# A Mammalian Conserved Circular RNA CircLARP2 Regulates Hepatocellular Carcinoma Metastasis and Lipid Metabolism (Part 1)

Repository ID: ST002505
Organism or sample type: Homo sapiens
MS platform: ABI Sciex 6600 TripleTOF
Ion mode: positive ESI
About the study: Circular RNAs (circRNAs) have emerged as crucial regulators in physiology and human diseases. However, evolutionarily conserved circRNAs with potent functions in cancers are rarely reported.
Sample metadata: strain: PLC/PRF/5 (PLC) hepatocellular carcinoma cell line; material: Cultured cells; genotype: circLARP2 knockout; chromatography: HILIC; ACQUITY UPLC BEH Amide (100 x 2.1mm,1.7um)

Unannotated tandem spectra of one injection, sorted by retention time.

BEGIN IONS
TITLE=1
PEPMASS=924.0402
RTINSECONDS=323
864.017 50
863.992 75
863.967 50
841.970 50
782.040 100
781.961 50
700.053 50
700.008 75
699.993 75
618.019 50
617.988 50
536.035 25
536.006 75
515.023 50
433.021 50
432.980 25
269.010 50
268.978 25
END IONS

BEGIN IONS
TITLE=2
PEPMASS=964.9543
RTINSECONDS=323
882.975 40
882.946 60
882.883 40
800.980 80
800.945 80
784.978 40
784.947 40
718.958 100
718.936 80
636.985 40
636.960 40
636.935 60
554.946 40
554.926 40
515.020 40
433.006 20
269.013 20
268.987 20
END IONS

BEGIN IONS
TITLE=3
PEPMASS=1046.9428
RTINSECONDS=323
965.019 31
964.971 47
964.936 78
883.013 47
882.946 100
882.892 31
866.981 47
801.000 47
800.945 77
800.905 31
785.037 31
785.014 62
718.992 31
718.924 31
538.961 16
515.007 16
432.998 31
269.010 16
END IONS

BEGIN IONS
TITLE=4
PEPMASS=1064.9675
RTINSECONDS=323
1004.965 100
1004.907 49
922.999 49
922.970 37
922.940 49
922.906 37
901.026 37
900.963 37
840.955 37
840.918 37
818.993 37
818.961 49
818.917 37
737.020 37
736.986 37
736.948 37
654.960 24
515.014 24
END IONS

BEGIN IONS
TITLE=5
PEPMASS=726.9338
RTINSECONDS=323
644.976 8
644.951 13
644.926 13
562.942 62
480.917 100
433.030 4
433.001 4
399.088 3
399.060 3
399.032 3
399.004 3
398.917 66
316.916 27
282.977 4
268.999 11
234.922 3
186.990 3
128.951 4
END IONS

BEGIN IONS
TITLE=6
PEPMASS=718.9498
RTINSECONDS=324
554.962 50
495.041 50
472.960 100
472.929 100
412.021 25
391.006 50
390.978 25
390.956 25
390.936 50
374.949 50
308.931 75
292.975 25
292.949 50
269.001 75
226.983 25
186.986 25
128.953 50
104.994 25
END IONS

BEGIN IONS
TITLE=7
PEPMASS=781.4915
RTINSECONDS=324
703.955 50
618.030 100
617.978 50
536.006 100
535.974 100
433.015 50
366.973 50
269.013 100
268.990 100
202.952 50
186.996 50
104.988 50
END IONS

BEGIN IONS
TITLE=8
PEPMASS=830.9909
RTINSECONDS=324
514.988 33
433.033 33
433.001 100
351.013 33
350.984 33
268.992 100
186.990 67
END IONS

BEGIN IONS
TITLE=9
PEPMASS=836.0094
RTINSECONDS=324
655.967 100
514.988 100
500.971 100
432.998 100
268.997 100
END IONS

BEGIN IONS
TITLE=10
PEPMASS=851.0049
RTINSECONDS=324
679.002 40
613.006 20
597.038 20
597.010 40
530.995 40
530.982 20
530.966 40
515.017 100
514.985 60
448.997 40
433.036 40
433.018 40
432.995 80
350.997 40
284.968 60
269.006 100
268.976 20
186.990 20
END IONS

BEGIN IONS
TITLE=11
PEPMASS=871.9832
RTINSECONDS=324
736.975 20
708.028 20
597.003 20
544.075 40
544.029 40
515.033 20
515.020 20
515.004 60
514.982 40
462.046 40
462.022 20
433.021 40
432.998 100
380.014 20
270.005 20
268.992 60
186.988 20
104.990 20
END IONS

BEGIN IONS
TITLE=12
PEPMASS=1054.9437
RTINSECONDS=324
973.007 69
972.972 100
972.888 68
891.040 16
890.948 95
808.930 72
808.882 23
808.870 8
806.390 8
726.972 24
726.919 16
726.896 24
678.987 8
644.915 8
596.990 8
562.959 8
515.997 8
269.006 16
END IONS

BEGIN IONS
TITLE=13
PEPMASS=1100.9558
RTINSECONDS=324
1031.082 25
1031.045 25
1030.973 47
1006.998 25
948.979 25
948.944 25
925.076 33
925.003 25
843.034 41
761.029 41
761.006 44
679.002 41
597.027 41
596.993 25
515.033 69
515.004 100
433.007 49
269.001 25
END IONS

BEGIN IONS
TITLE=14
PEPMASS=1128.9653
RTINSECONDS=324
1068.983 10
1046.953 100
1046.867 10
1030.933 20
964.998 89
964.897 20
949.018 30
948.953 20
905.017 20
882.938 50
866.981 30
800.965 40
784.955 10
761.006 10
718.932 10
515.011 10
END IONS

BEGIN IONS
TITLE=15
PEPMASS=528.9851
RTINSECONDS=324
374.955 20
365.030 20
292.958 40
292.941 20
282.993 40
282.977 80
282.962 60
269.998 20
268.994 80
201.003 20
200.959 20
187.001 60
128.956 40
118.968 40
104.993 100
END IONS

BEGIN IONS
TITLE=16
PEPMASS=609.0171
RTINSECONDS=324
538.971 48
457.983 3
457.010 5
456.956 43
455.542 3
433.036 5
433.018 3
432.998 5
374.949 35
373.796 3
292.963 95
269.995 3
268.994 100
268.165 3
187.985 3
186.992 95
128.949 11
104.994 83
END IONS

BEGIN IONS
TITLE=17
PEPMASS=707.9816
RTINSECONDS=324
676.942 23
572.965 23
515.033 11
515.011 11
490.935 11
462.076 11
462.016 23
432.998 34
408.957 11
298.024 23
298.007 23
269.020 11
269.003 60
268.987 100
244.947 11
186.996 46
104.990 11
104.983 11
END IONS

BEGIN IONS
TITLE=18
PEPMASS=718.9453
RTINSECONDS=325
554.936 60
495.041 40
472.911 60
456.949 40
413.028 20
412.009 20
391.003 20
390.989 40
390.939 40
390.911 20
374.963 40
308.951 20
308.934 100
292.953 40
269.003 20
268.990 40
186.984 20
128.953 20
END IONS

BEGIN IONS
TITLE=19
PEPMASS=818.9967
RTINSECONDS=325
655.007 18
654.985 18
654.946 73
594.962 18
594.894 18
572.952 55
572.905 18
515.030 36
514.995 55
490.966 100
433.027 18
433.012 18
432.992 36
408.957 91
327.024 18
268.992 36
244.943 18
186.994 36
END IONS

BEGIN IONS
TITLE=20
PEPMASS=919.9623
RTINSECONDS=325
837.958 34
797.004 23
796.981 34
796.949 45
796.921 34
756.002 23
755.963 23
755.917 23
514.985 23
456.947 11
433.006 11
432.992 23
432.966 11
350.999 11
292.953 11
268.994 100
186.994 23
128.946 11
END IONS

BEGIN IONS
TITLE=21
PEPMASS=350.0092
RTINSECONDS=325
156.008 100
END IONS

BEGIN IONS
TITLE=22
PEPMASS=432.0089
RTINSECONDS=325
350.034 100
349.997 100
268.020 50
186.990 50
END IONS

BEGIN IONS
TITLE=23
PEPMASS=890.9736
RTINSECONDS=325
808.978 34
808.934 39
726.930 96
726.904 55
644.918 100
562.925 34
562.905 21
515.011 14
480.966 14
480.920 34
433.001 7
398.931 7
398.914 7
269.995 7
269.010 14
268.990 14
128.949 7
104.991 7
END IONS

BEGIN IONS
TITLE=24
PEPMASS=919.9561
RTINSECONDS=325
797.008 28
796.941 41
755.967 41
755.925 28
714.992 28
714.951 28
695.969 14
674.006 14
673.980 14
612.996 14
530.975 14
514.991 14
433.004 28
292.973 14
292.949 14
269.006 100
187.005 14
186.984 28
END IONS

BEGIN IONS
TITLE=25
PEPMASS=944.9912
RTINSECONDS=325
882.979 50
867.014 50
843.063 50
597.034 25
596.976 50
532.985 25
530.956 25
516.016 25
515.011 75
514.982 25
448.997 25
448.973 50
433.004 100
432.977 50
366.971 25
284.961 50
269.008 25
268.990 50
END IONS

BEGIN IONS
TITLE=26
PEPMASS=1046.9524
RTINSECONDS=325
965.019 30
964.984 40
964.949 91
964.923 40
949.009 30
948.974 20
882.971 100
866.985 30
866.952 20
800.929 40
784.962 20
719.000 20
718.966 30
718.932 40
703.012 20
702.967 20
515.007 20
269.003 20
END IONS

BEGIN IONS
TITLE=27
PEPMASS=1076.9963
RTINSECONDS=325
956.973 33
935.018 33
924.986 67
901.098 33
852.933 67
843.042 67
842.998 33
831.009 33
829.980 33
761.010 33
679.009 33
678.995 33
597.044 33
597.017 100
530.979 33
515.001 100
433.001 67
268.997 33
END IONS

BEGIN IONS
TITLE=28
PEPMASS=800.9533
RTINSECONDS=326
718.951 75
636.967 75
620.954 50
554.975 100
554.929 75
538.954 100
472.950 75
472.914 50
456.961 50
390.992 50
390.947 50
374.963 50
308.934 50
292.956 75
292.941 50
269.006 50
268.987 50
187.007 50
END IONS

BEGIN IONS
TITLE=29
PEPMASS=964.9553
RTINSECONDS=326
883.021 53
882.933 66
800.945 100
784.998 55
784.974 42
719.011 25
718.951 68
703.030 17
702.982 34
702.959 52
636.978 34
636.953 71
620.961 34
554.945 34
554.922 25
538.961 17
538.938 17
269.003 25
END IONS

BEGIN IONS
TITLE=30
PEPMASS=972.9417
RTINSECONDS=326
891.023 9
890.943 93
849.960 14
849.903 14
808.958 91
808.926 100
808.858 9
767.937 9
726.998 18
726.942 81
644.986 9
644.950 34
562.962 9
562.915 14
480.942 5
269.006 5
268.997 9
268.985 9
END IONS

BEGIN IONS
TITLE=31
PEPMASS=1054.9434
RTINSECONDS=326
1020.994 10
1013.934 10
972.941 100
931.969 14
931.931 24
891.036 10
890.910 76
890.859 10
808.978 26
808.950 48
808.894 14
726.934 24
644.958 14
644.918 10
514.998 5
432.995 5
269.013 5
268.994 5
END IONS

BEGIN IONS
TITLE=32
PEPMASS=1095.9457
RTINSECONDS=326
1055.431 33
1054.979 67
1054.952 67
1014.462 67
1013.988 100
1013.934 67
1013.885 67
972.967 100
972.923 100
972.901 67
932.012 67
931.986 67
931.935 67
890.948 33
890.910 33
767.945 33
597.034 67
432.980 33
END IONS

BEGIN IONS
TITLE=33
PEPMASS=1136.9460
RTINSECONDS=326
1136.943 53
1095.946 12
1095.913 8
1055.107 8
1054.934 100
1054.861 8
1013.939 12
973.050 12
972.950 92
891.023 8
890.973 20
890.939 41
808.986 8
808.926 16
808.886 8
726.911 8
269.001 4
186.994 4
END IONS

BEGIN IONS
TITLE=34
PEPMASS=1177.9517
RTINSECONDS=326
1177.936 100
1137.024 67
1136.953 100
1096.383 67
1095.950 100
1095.918 100
1054.993 100
1054.952 100
1054.897 67
1013.992 33
1013.939 33
1013.890 33
972.958 33
932.029 33
931.961 33
931.926 33
350.991 33
268.978 33
END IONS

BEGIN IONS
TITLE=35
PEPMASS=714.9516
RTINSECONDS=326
668.879 40
562.905 20
490.960 20
490.938 20
490.916 20
480.942 20
434.004 20
433.003 20
408.951 20
374.957 20
292.977 40
292.958 60
284.959 20
268.994 100
186.992 100
128.953 100
105.000 20
104.993 80
END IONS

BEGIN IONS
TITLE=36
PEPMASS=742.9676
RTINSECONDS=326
660.961 11
660.932 11
620.961 11
578.978 46
578.955 23
578.914 23
538.948 11
496.994 23
496.956 100
496.922 23
496.884 11
414.981 11
414.949 11
414.912 11
332.977 11
332.954 34
292.961 11
268.994 23
END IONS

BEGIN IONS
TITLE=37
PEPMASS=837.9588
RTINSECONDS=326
726.927 10
673.976 10
632.952 10
591.987 10
538.980 10
514.991 20
509.959 10
508.988 10
434.030 10
432.995 10
350.986 10
292.961 49
269.010 81
268.997 100
186.990 29
186.982 20
128.948 20
104.988 10
END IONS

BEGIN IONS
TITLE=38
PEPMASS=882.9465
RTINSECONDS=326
800.980 28
800.933 28
718.977 37
718.951 37
718.924 46
636.978 37
636.942 46
620.975 28
620.950 28
554.945 100
538.980 47
538.948 28
494.041 19
472.990 19
472.941 19
456.988 19
390.936 28
268.999 19
END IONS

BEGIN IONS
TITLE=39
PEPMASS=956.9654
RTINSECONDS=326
792.911 67
628.967 67
530.988 67
514.982 33
464.972 33
448.997 33
448.970 67
448.952 33
433.036 33
433.006 67
366.949 33
351.005 33
284.973 67
284.963 100
268.994 100
202.968 67
186.997 67
186.984 33
END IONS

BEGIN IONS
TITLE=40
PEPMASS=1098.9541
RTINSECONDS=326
1016.935 100
949.013 50
948.965 25
935.056 25
935.013 50
934.992 25
934.966 50
934.936 25
934.919 50
866.989 50
866.947 25
852.978 50
852.916 25
784.974 25
784.939 25
770.966 50
702.985 25
679.035 25
END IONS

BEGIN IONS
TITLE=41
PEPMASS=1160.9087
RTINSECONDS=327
1119.898 25
1100.896 25
1078.962 25
1078.911 100
1078.824 25
1031.022 25
996.958 50
996.883 75
914.880 25
761.018 25
END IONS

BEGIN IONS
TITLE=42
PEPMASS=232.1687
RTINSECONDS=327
232.171 100
161.082 100
160.078 40
133.093 20
END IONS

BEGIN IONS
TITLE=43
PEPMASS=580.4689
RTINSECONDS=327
562.929 32
562.905 13
538.977 13
538.948 13
480.942 25
480.911 32
480.889 19
456.979 13
456.961 19
398.920 38
374.955 19
316.936 32
292.946 56
270.012 13
269.006 32
186.988 51
128.951 100
104.990 44
END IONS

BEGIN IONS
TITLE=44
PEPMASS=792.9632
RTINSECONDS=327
530.975 100
448.982 33
448.961 67
432.977 33
308.936 33
300.954 67
300.937 33
284.970 100
284.954 33
269.015 67
269.008 100
268.992 100
202.968 33
202.960 67
186.997 67
186.980 33
120.963 67
104.990 33
END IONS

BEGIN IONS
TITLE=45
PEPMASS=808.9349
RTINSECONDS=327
808.946 9
726.983 13
726.938 37
644.926 100
562.929 79
480.970 9
480.926 61
446.989 4
398.926 22
374.960 4
316.918 4
316.911 13
292.953 4
282.977 4
268.985 13
186.999 9
128.946 4
104.985 4
END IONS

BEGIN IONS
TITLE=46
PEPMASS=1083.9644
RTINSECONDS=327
1042.987 22
1042.933 22
1002.031 33
1001.969 65
1001.934 55
1001.907 33
961.033 33
960.977 100
960.929 55
920.487 22
920.035 22
919.962 55
919.932 44
878.967 44
838.031 22
432.992 22
268.994 44
268.978 33
END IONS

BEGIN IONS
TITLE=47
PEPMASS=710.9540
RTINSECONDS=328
644.943 36
644.918 36
464.947 36
448.967 36
300.944 36
284.966 54
284.956 36
268.994 100
218.942 36
202.970 36
187.005 36
186.976 18
144.924 18
128.956 18
128.946 18
120.966 18
105.003 36
104.990 36
END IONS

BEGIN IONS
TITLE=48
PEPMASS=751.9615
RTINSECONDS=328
742.934 25
726.953 25
726.915 50
669.922 25
644.947 25
587.905 50
505.896 25
504.869 25
448.952 25
284.978 25
284.959 75
269.006 50
268.997 100
202.966 50
202.948 25
186.999 25
186.986 25
120.966 25
END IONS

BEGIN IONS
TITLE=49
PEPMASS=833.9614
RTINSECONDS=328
751.873 67
669.900 33
587.874 33
530.972 33
505.902 33
284.989 33
284.966 67
268.994 67
202.968 33
186.994 100
END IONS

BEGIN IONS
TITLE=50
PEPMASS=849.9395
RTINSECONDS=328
726.927 50
685.929 75
644.961 25
626.006 25
604.042 25
604.014 25
603.928 50
522.018 25
521.941 25
515.004 25
292.975 25
292.961 50
269.010 25
268.999 100
187.009 25
186.999 75
128.956 50
104.998 25
END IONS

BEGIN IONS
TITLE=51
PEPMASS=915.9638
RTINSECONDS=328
710.393 12
669.937 12
668.886 12
588.055 12
588.004 12
587.909 12
530.985 12
506.025 12
494.035 12
448.979 12
433.030 12
432.974 12
284.978 100
284.954 24
268.997 48
202.968 12
186.992 24
104.994 12
END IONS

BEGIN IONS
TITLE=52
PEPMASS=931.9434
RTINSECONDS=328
849.968 60
849.944 40
849.923 80
808.918 100
767.980 20
767.953 40
767.922 60
767.895 60
765.583 20
726.987 40
726.911 40
685.948 40
515.039 20
299.002 20
292.946 20
269.001 60
186.992 40
104.985 20
END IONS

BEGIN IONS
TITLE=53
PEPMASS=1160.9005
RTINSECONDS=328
1119.860 25
1078.939 100
1078.852 75
1018.979 25
997.033 50
996.905 75
977.957 25
914.914 50
832.853 25
269.008 50
END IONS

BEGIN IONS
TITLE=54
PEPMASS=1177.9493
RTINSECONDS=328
1137.000 50
1136.962 75
1136.920 50
1095.997 50
1095.932 100
1095.880 50
1055.002 25
1054.975 75
1054.925 75
1013.997 75
1013.934 25
1013.912 75
972.993 25
972.936 25
972.906 25
931.909 25
530.956 25
268.997 25
END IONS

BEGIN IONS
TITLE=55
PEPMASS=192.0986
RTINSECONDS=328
192.119 16
192.111 100
END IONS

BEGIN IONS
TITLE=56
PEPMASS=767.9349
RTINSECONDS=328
708.451 25
668.912 25
644.908 25
603.939 50
603.904 50
562.946 25
520.931 25
480.924 25
456.959 25
292.958 50
269.011 100
186.986 50
128.953 50
104.990 50
END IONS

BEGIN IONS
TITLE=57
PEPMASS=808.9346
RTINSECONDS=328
726.938 28
644.930 100
562.922 80
544.994 4
480.964 15
480.933 74
480.871 4
398.915 15
398.887 4
374.966 4
316.923 11
292.970 4
292.949 4
268.992 25
187.001 8
186.984 4
128.942 4
104.997 8
END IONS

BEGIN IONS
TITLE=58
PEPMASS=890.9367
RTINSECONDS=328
808.999 10
808.927 50
767.977 7
767.946 14
727.022 7
726.942 100
685.941 7
645.004 7
644.944 83
644.880 14
562.929 65
480.964 7
480.924 10
316.913 7
268.992 17
186.990 7
128.951 3
104.990 3
END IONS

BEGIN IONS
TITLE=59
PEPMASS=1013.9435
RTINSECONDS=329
1013.948 23
972.963 23
972.906 23
931.944 71
931.910 58
891.439 23
890.965 100
890.940 58
890.911 58
849.985 46
849.924 58
808.959 23
808.915 23
514.998 12
432.992 23
284.983 23
268.999 35
186.996 23
END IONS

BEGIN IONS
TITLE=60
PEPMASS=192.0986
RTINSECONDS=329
84.089 100
END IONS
